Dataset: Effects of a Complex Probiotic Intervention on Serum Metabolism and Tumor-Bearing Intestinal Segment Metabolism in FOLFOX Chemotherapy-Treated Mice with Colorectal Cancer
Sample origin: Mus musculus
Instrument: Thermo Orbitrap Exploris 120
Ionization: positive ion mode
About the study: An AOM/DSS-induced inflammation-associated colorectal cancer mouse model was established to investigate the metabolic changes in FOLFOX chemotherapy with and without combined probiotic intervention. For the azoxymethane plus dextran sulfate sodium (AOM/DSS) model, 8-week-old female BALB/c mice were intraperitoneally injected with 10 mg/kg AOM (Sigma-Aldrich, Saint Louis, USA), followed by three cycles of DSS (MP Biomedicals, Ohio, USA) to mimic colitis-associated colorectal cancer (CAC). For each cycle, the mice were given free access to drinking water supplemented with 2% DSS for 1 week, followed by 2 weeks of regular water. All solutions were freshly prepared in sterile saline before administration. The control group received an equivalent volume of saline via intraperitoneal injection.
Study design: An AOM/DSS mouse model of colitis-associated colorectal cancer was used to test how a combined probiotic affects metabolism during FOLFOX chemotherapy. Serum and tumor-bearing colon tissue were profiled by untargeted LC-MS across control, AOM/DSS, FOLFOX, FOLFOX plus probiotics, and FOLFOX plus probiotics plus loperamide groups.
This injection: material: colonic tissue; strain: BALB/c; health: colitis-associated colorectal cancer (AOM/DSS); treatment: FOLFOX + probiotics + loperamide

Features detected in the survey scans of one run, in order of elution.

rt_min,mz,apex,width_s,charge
1.44,222.097,3.4e5,12,-
1.44,774.542,3.2e5,17,-
1.44,848.557,3.0e5,12,1
1.44,441.376,2.4e5,11,-
1.44,317.189,2.4e5,3,-
1.45,83.060,2.5e6,23,1
1.45,470.326,1.5e6,10,-
1.45,724.527,8.8e5,19,1
1.45,361.991,7.1e5,5,-
1.45,156.040,5.3e5,3,-
1.45,149.071,4.7e5,37,-
1.45,244.079,4.7e5,8,-
1.45,220.044,4.5e5,3,-
1.45,804.551,4.5e5,14,1
1.45,236.018,3.9e5,5,-
1.45,764.522,3.8e5,15,1
1.45,506.287,3.3e5,9,-
1.45,75.055,3.2e5,10,-
1.45,323.069,3.0e5,4,-
1.45,772.525,2.6e5,19,-
1.45,369.116,2.6e5,7,-
1.45,799.542,2.3e5,13,-
1.45,822.539,2.3e5,13,-
1.46,204.086,4.3e5,11,-
1.46,317.153,3.9e5,5,-
1.46,346.018,3.9e5,5,-
1.46,260.053,3.1e5,7,-
1.46,377.965,2.8e5,5,-
1.47,780.551,6.8e5,16,-
1.47,756.553,5.8e5,17,-
1.47,365.134,5.2e5,11,-
1.47,80.948,3.6e5,17,-
1.47,766.535,2.2e5,20,-
1.49,105.066,7.2e5,5,-
1.49,96.922,5.8e5,11,-
1.49,471.329,5.0e5,10,-
1.49,796.524,5.0e5,15,1
1.49,798.539,4.8e5,14,-
1.49,792.550,3.1e5,18,1
1.49,167.069,2.4e5,5,-
1.49,726.538,2.4e5,16,-
1.49,203.015,2.4e5,5,-
1.49,824.556,2.4e5,14,1
1.49,125.107,2.2e5,19,-
1.50,113.046,3.3e5,18,-
1.51,74.060,5.4e5,33,-
1.51,428.334,5.0e5,9,1
1.51,112.896,4.6e5,14,-
1.51,428.342,2.4e5,11,-
1.52,164.057,1.2e6,7,-
1.52,446.326,1.0e6,10,1
1.52,330.090,2.6e5,9,-
1.53,245.186,2.5e6,7,1
1.53,265.154,7.8e5,5,-
1.53,271.092,6.9e5,5,-
1.53,412.341,5.2e5,9,1
1.53,155.054,2.3e5,5,-
1.53,376.189,2.3e5,7,-
1.53,421.246,2.3e5,3,-
1.53,126.127,2.2e5,4,-
1.54,162.066,8.0e5,25,-
1.54,516.299,5.8e5,5,-
1.54,133.072,3.7e5,4,-
1.54,86.096,3.0e5,28,-
1.54,217.061,2.6e5,7,-
1.55,263.142,8.6e5,7,-
1.55,185.963,5.5e5,4,-
1.55,201.937,4.8e5,4,-
1.55,143.995,4.6e5,4,-
1.55,171.055,4.2e5,23,-
1.55,123.988,4.1e5,4,-
1.55,594.376,3.7e5,11,1
1.55,217.911,2.3e5,4,-
1.55,356.262,2.2e5,7,-
1.56,807.636,1.3e6,9,1
1.56,318.181,4.5e5,5,-
1.56,374.058,4.3e5,3,-
1.56,85.029,2.7e5,10,-
1.56,123.941,2.1e5,12,-
1.57,422.326,1.1e6,8,1
1.57,805.621,5.8e5,11,1
1.57,304.075,4.7e5,8,-
1.57,186.112,4.0e5,8,-
1.59,225.090,2.2e6,4,1
1.59,182.048,1.0e6,5,-
1.59,196.083,4.8e5,5,-
1.59,229.060,3.8e5,4,-
1.59,245.034,3.2e5,4,-
1.59,831.634,3.2e5,7,1
1.59,438.297,2.6e5,7,-
1.60,180.088,2.9e6,5,1
1.60,350.086,1.8e6,5,1
1.60,835.665,1.4e6,8,1
1.60,334.112,9.1e5,5,1
1.60,851.638,8.9e5,9,1
1.60,244.190,5.7e5,5,-
1.60,90.410,4.3e5,8,-
1.60,219.076,3.8e5,9,-
1.60,408.214,3.2e5,7,-
1.61,833.650,1.6e6,8,1
1.61,849.624,1.1e6,7,1
1.61,90.186,7.2e5,7,-
1.61,847.609,2.5e5,7,1
1.61,384.310,2.4e5,9,-
1.61,275.135,2.2e5,4,-
1.62,785.652,3.1e6,8,1
1.62,293.059,2.9e6,15,1
1.62,386.326,2.8e6,7,1
1.62,464.386,8.6e5,7,1
1.62,394.295,6.9e5,6,1
1.62,799.668,6.8e5,9,1
1.62,227.113,6.5e5,6,-
1.62,744.551,4.3e5,17,-
1.62,90.297,3.4e5,8,-
1.62,244.129,3.1e5,10,-
1.62,107.967,3.0e5,12,-
1.62,311.069,3.0e5,19,-
1.62,797.654,2.9e5,7,1
1.62,168.025,2.5e5,19,-
1.62,303.173,2.2e5,4,-
1.63,136.062,1.7e6,27,-
1.63,396.311,9.5e5,7,1
1.63,781.622,5.9e5,8,1
1.63,335.127,4.5e5,5,-
1.63,142.086,4.3e5,6,-
1.63,326.138,4.0e5,5,-
1.63,286.089,3.9e5,12,-
1.63,380.185,3.7e5,4,-
1.63,431.274,3.4e5,5,-
1.63,440.337,3.0e5,7,-
1.63,821.591,2.5e5,8,-
1.64,336.070,2.7e6,5,1
1.64,104.107,2.1e6,23,1
1.64,320.096,1.4e6,5,1
1.64,707.592,1.4e6,12,1
1.64,779.605,4.0e5,7,1
1.64,382.295,2.9e5,5,-
1.64,580.360,2.5e5,11,-
1.65,118.032,1.3e6,24,-
1.65,259.103,1.3e6,4,-
1.65,184.003,3.6e5,22,-
1.65,356.167,3.3e5,4,-
1.65,795.575,2.5e5,7,1
1.66,759.636,2.6e6,7,1
1.66,392.279,1.3e6,7,1
1.66,527.379,7.2e5,4,1
1.66,126.066,5.2e5,9,-
1.66,755.605,5.2e5,5,1
1.66,88.076,3.7e5,32,-
1.66,356.279,3.4e5,9,-
1.67,181.028,3.1e6,29,-
1.67,78.398,1.5e6,3,-
1.67,358.295,1.2e6,7,1
1.67,142.035,8.4e5,27,1
1.67,743.606,5.2e5,5,-
1.67,745.623,5.1e5,5,-
1.67,810.531,3.4e5,7,1
1.67,438.321,3.2e5,7,-
1.67,677.560,2.8e5,4,-
1.67,242.113,2.3e5,4,-
1.67,728.072,2.2e5,3,-
1.67,296.127,2.2e5,7,-
1.69,727.567,2.4e6,9,1
1.69,753.589,1.7e6,7,1
1.69,264.107,1.7e6,15,1
1.69,81.290,1.5e6,5,-
1.69,769.561,1.3e6,7,1
1.69,81.066,1.2e6,5,-
1.69,751.574,1.1e6,7,1
1.69,329.149,1.0e6,5,-
1.69,767.544,8.8e5,7,1
1.69,436.355,7.2e5,5,-
1.69,81.402,6.4e5,5,-
1.69,81.178,4.5e5,5,-
1.69,826.505,4.2e5,7,1
1.69,291.079,4.0e5,3,-
1.69,729.073,3.6e5,5,-
1.69,739.573,3.5e5,4,1
1.69,916.617,3.1e5,6,-
1.69,989.656,2.7e5,6,-
1.69,1079.859,2.6e5,3,2
1.69,598.387,2.5e5,5,-
1.70,77.951,2.0e6,3,-
1.70,302.215,6.8e5,5,-
1.70,414.321,4.7e5,6,-
1.70,434.339,3.7e5,4,-
1.70,383.789,3.5e5,5,2
1.70,736.573,3.0e5,8,-
1.70,788.541,2.8e5,6,-
1.70,570.457,2.6e5,66,-
1.70,1086.327,2.5e5,4,-
1.70,98.975,2.4e5,17,-
1.71,152.056,1.0e6,5,-
1.71,368.279,1.0e6,9,-
1.71,726.057,8.3e5,5,-
1.71,80.618,8.2e5,6,-
1.71,82.393,5.8e5,6,-
1.71,1076.840,5.6e5,4,2
1.71,1084.824,5.2e5,3,2
1.71,713.553,4.0e5,5,2
1.71,716.572,3.9e5,5,-
1.71,115.086,3.8e5,7,-
1.71,734.042,2.6e5,4,-
1.71,801.543,2.4e5,3,-
1.72,140.002,2.5e6,30,-
1.72,184.073,2.5e6,10,-
1.72,78.398,2.3e6,5,-
1.72,723.542,2.0e6,6,1
1.72,714.560,1.6e6,5,2
1.72,410.290,1.5e6,5,1
1.72,1065.848,9.7e5,4,2
1.72,722.546,9.4e5,4,2
1.72,199.999,8.3e5,24,-
1.72,761.632,5.5e5,7,1
1.72,520.377,5.5e5,5,1
1.72,158.012,5.5e5,26,-
1.72,175.896,4.2e5,6,-
1.72,80.729,3.5e5,5,-
1.72,78.510,3.3e5,5,-
1.72,1074.833,2.7e5,4,-
1.72,634.941,2.6e5,3,-
1.72,82.504,2.5e5,5,-
1.72,986.732,2.4e5,3,-
1.72,948.556,2.4e5,3,-
1.72,176.146,2.3e5,4,-
1.72,804.517,2.3e5,5,-
1.73,570.354,2.5e6,6,1
1.73,508.376,2.5e6,5,1
1.73,704.513,1.8e6,5,-
1.73,739.514,1.5e6,6,1
1.73,183.061,1.1e6,29,-
1.73,590.320,9.0e5,5,1
1.73,87.044,8.1e5,4,-
1.73,1003.628,6.9e5,3,1
1.73,76.618,6.0e5,5,-
1.73,711.543,4.3e5,6,1
1.73,781.550,4.2e5,8,-
1.73,988.654,4.2e5,5,-
1.73,328.104,3.6e5,4,-
1.73,391.777,3.4e5,6,-
1.73,206.077,3.2e5,18,-
1.73,183.068,2.5e5,7,-
1.73,394.197,2.2e5,4,-
1.73,610.325,2.2e5,5,-
1.73,1076.333,2.2e5,3,-
1.73,594.351,2.2e5,4,-
1.74,201.087,2.9e6,6,1
1.74,494.360,1.5e6,6,1
1.74,606.294,7.8e5,5,1
1.74,727.515,4.7e5,4,-
1.74,300.199,4.1e5,4,-
1.74,154.167,4.0e5,4,-
1.74,871.569,3.5e5,3,-
1.74,337.237,3.4e5,12,-
1.74,602.392,3.4e5,4,-
1.74,408.323,2.6e5,4,-
1.74,183.076,2.6e5,5,-
1.74,182.032,2.5e5,29,-
1.74,697.523,2.5e5,4,-
1.74,369.283,2.5e5,7,-
1.74,76.730,2.2e5,4,-
1.75,566.322,2.7e6,5,1
1.75,582.295,2.7e6,4,1
1.75,78.173,6.2e5,9,-
1.75,148.042,5.9e5,7,-
1.75,924.560,5.8e5,4,-
1.75,90.055,4.8e5,75,-
1.75,190.032,4.7e5,4,-
1.75,130.159,4.1e5,28,-
1.75,888.593,3.2e5,3,-
1.75,75.061,3.2e5,5,-
1.75,557.153,2.8e5,3,-
1.75,542.179,2.4e5,3,-
1.76,108.055,2.8e6,36,-
1.76,608.464,2.3e6,5,1
1.76,560.311,1.3e6,4,1
1.76,492.345,1.1e6,5,1
1.76,518.300,6.8e5,5,1
1.76,124.024,6.2e5,32,-
1.76,200.996,6.0e5,29,-
1.76,347.171,5.8e5,3,-
1.76,504.284,5.2e5,3,-
1.76,104.992,4.8e5,25,-
1.76,366.263,4.6e5,6,-
1.76,302.063,3.9e5,11,-
1.76,564.249,3.6e5,3,-
1.76,192.047,3.4e5,4,-
1.76,262.053,3.1e5,3,-
1.76,147.091,2.7e5,3,-
1.76,111.091,2.5e5,35,-
1.76,1007.642,2.3e5,3,-
1.77,530.324,3.0e6,5,1
1.77,309.090,2.5e6,6,1
1.77,488.312,1.4e6,5,1
1.77,199.001,1.4e6,28,-
1.77,502.269,1.3e6,5,1
1.77,490.329,1.2e6,4,1
1.77,328.248,1.1e6,7,1
1.77,528.308,9.4e5,6,1
1.77,167.048,7.8e5,30,-
1.77,295.074,6.1e5,4,-
1.77,103.131,6.0e5,17,-
1.77,673.528,5.7e5,5,1
1.77,926.572,5.1e5,4,-
1.77,548.275,4.8e5,5,-
1.77,266.053,4.5e5,4,-
1.77,418.316,4.4e5,5,-
1.77,540.247,2.7e5,5,-
1.77,119.081,2.7e5,5,-
1.78,606.449,2.3e6,5,1
1.78,504.344,2.1e6,5,1
1.78,928.587,8.9e5,4,1
1.78,677.459,8.5e5,3,1
1.78,342.263,8.3e5,6,1
1.78,831.693,8.0e5,4,1
1.78,907.529,5.4e5,4,1
1.78,594.449,5.2e5,3,-
1.78,930.600,4.7e5,4,-
1.78,250.079,4.3e5,5,-
1.78,339.141,4.2e5,3,-
1.78,178.071,4.0e5,11,-
1.78,749.444,3.7e5,5,-
1.78,985.661,3.5e5,6,-
1.78,132.077,3.5e5,5,-
1.80,627.534,2.4e6,4,1
1.80,486.295,2.2e6,5,1
1.80,909.545,1.7e6,5,1
1.80,887.563,1.7e6,4,1
1.80,542.322,1.6e6,5,1
1.80,632.401,1.4e6,3,1
1.80,925.517,1.4e6,5,1
1.80,794.371,1.3e6,4,1
1.80,604.433,1.3e6,4,1
1.80,301.285,8.7e5,3,-
1.80,932.620,7.2e5,3,1
1.80,625.519,7.0e5,4,1
1.80,829.679,6.7e5,5,1
1.80,592.433,6.4e5,4,-
1.80,100.511,5.7e5,4,-
1.80,747.429,5.3e5,3,-
1.80,522.407,5.3e5,5,-
1.80,923.503,5.2e5,5,-
1.80,275.048,4.9e5,7,-
1.80,602.418,4.8e5,3,-
1.80,723.429,4.1e5,3,-
1.80,412.306,3.4e5,8,-
1.80,1001.585,2.8e5,3,-
1.80,592.372,2.6e5,5,-
1.80,384.274,2.5e5,3,-
1.80,670.358,2.4e5,3,-
1.80,288.155,2.4e5,9,-
1.81,538.280,2.9e6,5,1
1.81,452.313,2.5e6,5,1
1.81,600.402,2.3e6,4,1
1.81,498.288,2.1e6,5,1
1.81,249.126,2.1e6,4,-
1.81,900.557,1.4e6,4,1
1.81,979.604,1.2e6,3,1
1.81,478.329,1.2e6,5,1
1.81,561.355,9.9e5,5,-
1.81,901.610,4.5e5,3,-
1.81,598.385,3.7e5,3,-
1.81,376.223,2.9e5,12,-
1.81,184.078,2.8e5,5,-
1.81,594.375,2.8e5,6,-
1.82,104.107,2.5e6,9,-
1.82,554.254,2.1e6,5,1
1.82,953.589,1.8e6,3,1
1.82,745.587,8.2e5,5,-
1.82,594.484,7.7e5,5,1
1.82,566.417,6.8e5,4,-
1.82,254.117,5.0e5,6,-
1.82,576.236,4.2e5,4,-
1.82,496.278,3.9e5,3,-
1.82,89.034,3.4e5,6,-
1.83,576.402,2.8e6,4,1
1.83,362.113,2.7e6,5,1
1.83,592.469,2.4e6,4,1
1.83,574.385,2.3e6,4,1
1.83,859.530,9.7e5,5,1
1.83,747.603,8.7e5,5,1
1.83,498.414,8.6e5,4,-
1.83,907.603,7.6e5,5,1
1.83,315.109,7.0e5,6,-
1.83,564.401,5.6e5,4,-
1.83,975.569,5.5e5,3,-
1.83,450.298,4.1e5,4,-
1.83,285.098,4.0e5,8,-
1.83,484.280,4.0e5,3,-
1.83,505.311,3.3e5,3,-
1.83,400.280,3.3e5,3,-
1.83,100.039,2.9e5,32,-
1.83,302.064,2.5e5,3,-
1.84,566.453,2.2e6,5,1
1.84,834.526,2.1e6,4,1
1.84,476.254,2.0e6,4,1
1.84,961.662,1.7e6,3,1
1.84,850.498,1.1e6,3,1
1.84,382.259,9.4e5,4,-
1.84,751.462,9.1e5,4,-
